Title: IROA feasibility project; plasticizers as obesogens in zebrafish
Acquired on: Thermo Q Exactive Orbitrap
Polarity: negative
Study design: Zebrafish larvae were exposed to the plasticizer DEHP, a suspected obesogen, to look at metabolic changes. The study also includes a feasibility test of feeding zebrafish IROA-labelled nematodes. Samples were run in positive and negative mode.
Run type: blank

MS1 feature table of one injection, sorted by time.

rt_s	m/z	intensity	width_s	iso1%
554	93.007	3.7e4	17	-
554	339.036	1.6e4	2	-
554	168.003	1.4e4	27	-
554	75.008	1.2e4	4	-
555	78.958	1.6e4	2	-
555	112.989	5.0e4	3	-
556	92.025	6.1e4	7	-
556	175.016	1.0e4	58	-
557	92.007	7.9e4	5	-
557	78.958	1.5e4	1	-
557	82.971	1.7e4	8	-
557	185.082	9.5e3	6	-
558	229.107	1.4e4	3	-
558	213.074	1.0e4	7	-
558	91.026	1.5e4	108	-
558	92.025	5.6e4	2	5
559	231.124	1.1e4	3	-
559	198.980	1.1e4	4	-
560	112.989	4.9e4	7	-
560	130.984	1.7e4	179	-
560	145.087	6.3e4	10	11
560	98.024	2.0e4	73	-
560	644.849	9.0e3	3	-
560	92.025	6.0e4	2	-
560	93.007	3.7e4	9	-
561	440.888	1.8e4	167	-
561	88.003	4.4e4	32	-
561	148.950	9.8e3	30	-
562	112.015	1.1e4	4	-
562	112.998	7.5e4	43	-
562	193.050	1.1e4	5	-
562	75.008	1.2e4	44	-
562	132.057	1.0e4	4	-
562	199.097	5.2e4	4	13
563	345.227	1.0e4	2	-
563	92.025	5.9e4	3	-
563	187.941	9.4e3	4	-
564	92.025	5.5e4	3	-
565	78.958	1.7e4	3	-
566	243.124	2.7e4	3	18
566	113.016	1.7e4	135	-
566	112.989	5.5e4	2	-
566	576.863	1.2e4	49	-
567	345.227	1.2e4	2	-
567	185.082	9.0e3	5	-
568	92.025	5.8e4	3	-
568	78.958	1.3e4	1	-
569	214.144	2.0e4	2	-
569	255.085	1.3e4	7	-
569	326.902	9.4e3	11	-
569	169.087	2.8e4	6	18
569	188.101	9.9e3	5	-
569	248.909	1.1e4	5	-
570	343.213	8.4e4	4	19
570	78.958	1.7e4	3	-
571	112.989	5.6e4	5	-
572	215.993	8.9e3	4	-
572	154.015	2.2e4	15	-
572	193.050	2.2e4	3	9
572	92.007	8.2e4	13	-
573	93.007	3.6e4	1	-
574	189.017	1.3e4	7	-
574	92.007	7.6e4	2	-
574	78.958	1.6e4	5	-
575	92.025	6.1e4	5	-
575	199.097	1.2e4	5	-
575	296.890	9.4e3	3	-
576	243.124	3.4e4	2	14
576	92.007	8.1e4	6	-
576	241.108	9.9e3	2	-
576	89.024	3.1e4	92	-
577	78.958	1.7e4	5	-
578	143.108	1.1e4	4	-
578	86.986	9.2e3	5	-
578	93.007	3.7e4	7	-
578	157.052	8.8e3	4	-
578	588.895	8.7e3	3	-
579	343.213	3.4e4	2	20
580	239.091	8.7e3	10	-
581	345.227	1.1e4	2	-
582	212.020	1.3e4	5	-
582	92.025	6.0e4	5	-
582	199.097	2.3e4	3	-
582	227.090	1.5e4	3	-
582	305.101	1.1e4	3	-
582	93.007	3.6e4	12	-
583	189.113	3.8e4	16	-
583	171.103	6.3e4	16	-
583	112.989	5.4e4	5	-
584	78.958	1.4e4	3	-
584	467.287	9.2e3	1	-
584	225.113	1.1e4	3	-
584	193.090	3.1e4	3	-
587	309.101	2.2e4	2	-
587	155.071	1.1e4	4	-
588	112.989	5.6e4	7	-
589	92.928	1.8e4	79	-
589	213.113	1.7e4	4	-
590	194.988	9.2e3	2	-
590	141.050	2.2e4	18	-
590	78.958	1.8e4	7	-
590	127.076	1.8e4	6	-
591	233.103	8.9e3	3	-
591	160.976	1.8e4	223	-
592	163.063	1.1e4	3	-
592	223.094	4.8e4	2	12
592	285.065	9.9e3	2	-
592	144.943	1.0e4	14	-
593	101.980	9.0e3	11	-
593	185.082	1.7e4	3	-
593	90.981	1.5e4	9	-
593	94.925	1.3e4	79	-
594	187.134	3.3e4	2	-
595	228.994	3.3e4	27	-
595	82.971	1.6e4	37	-
595	181.977	1.0e4	11	-
596	128.959	2.4e4	366	-
596	83.036	1.9e4	102	-
596	92.007	8.2e4	7	-
596	296.890	8.6e3	6	-
596	246.936	9.7e3	4	-
597	88.988	8.2e4	8	-
597	343.213	4.6e4	3	20
597	253.108	2.6e4	3	-
597	127.051	8.8e3	7	-
597	378.919	5.1e4	262	-
597	113.018	1.7e4	51	-
597	259.876	1.0e4	2	-
598	219.893	2.3e4	53	-
598	78.958	1.7e4	6	-
598	213.055	2.0e4	3	-
599	239.092	1.3e4	4	-
599	241.107	5.6e4	2	16
599	93.007	3.5e4	8	-
599	150.002	2.4e4	7	-
599	273.134	9.5e3	3	-
599	446.906	2.9e4	218	-
599	205.012	9.7e3	11	-
600	78.958	1.5e4	3	-
601	112.998	8.0e4	19	-
601	93.008	3.6e4	10	-
601	82.971	1.6e4	6	-
601	155.071	2.1e4	5	-
602	88.988	7.3e4	6	-
602	576.863	1.0e4	8	-
602	173.118	5.2e4	3	12
603	137.024	8.2e4	11	-
603	228.160	3.8e4	2	12
603	171.103	8.1e4	3	11
603	211.098	2.9e4	3	9
603	167.108	1.3e4	3	-
603	239.091	1.1e4	3	-
604	112.989	6.7e4	11	-
604	514.895	2.1e4	218	-
604	347.243	8.6e4	2	19
604	415.232	9.2e3	1	-
605	82.971	1.4e4	9	-
605	92.025	6.5e4	23	-
605	249.022	9.7e3	2	-
607	78.958	1.5e4	7	-
607	582.882	1.4e4	122	-
607	375.170	1.2e4	2	-
608	443.157	9.5e3	2	-
608	504.866	9.0e3	5	-
608	223.098	1.7e4	2	-
609	218.986	9.5e3	3	-
609	257.139	1.4e4	2	-
610	251.096	2.0e4	2	-
610	92.007	8.3e4	18	-
611	93.007	3.5e4	6	-
611	199.097	1.0e4	3	-
611	88.988	6.2e4	13	-
613	112.998	6.6e4	5	-
613	112.989	5.6e4	1	-
613	84.009	9.8e3	13	-
613	533.129	2.2e4	3	32
614	131.071	9.9e3	2	-
615	78.958	1.5e4	9	-
615	347.243	6.7e4	2	24
615	239.093	2.8e4	6	10
615	90.998	2.7e4	109	-
615	215.128	1.0e4	3	-
615	181.087	2.5e4	5	-
615	221.082	9.1e3	3	-
615	91.029	1.8e4	94	-
615	368.888	1.7e4	149	-
616	93.007	3.7e4	2	-
616	82.971	1.5e4	17	-
616	92.025	6.1e4	8	-
616	181.001	1.6e4	7	-
617	155.071	3.1e4	5	-
617	213.113	2.8e4	2	-
617	159.102	1.5e4	9	-
617	415.040	9.3e3	3	-
617	264.012	7.3e4	8	-
617	92.007	8.2e4	10	-
618	180.030	2.9e4	9	-
618	332.000	1.9e4	6	-
618	281.002	3.7e4	8	13
618	253.983	1.2e4	7	-
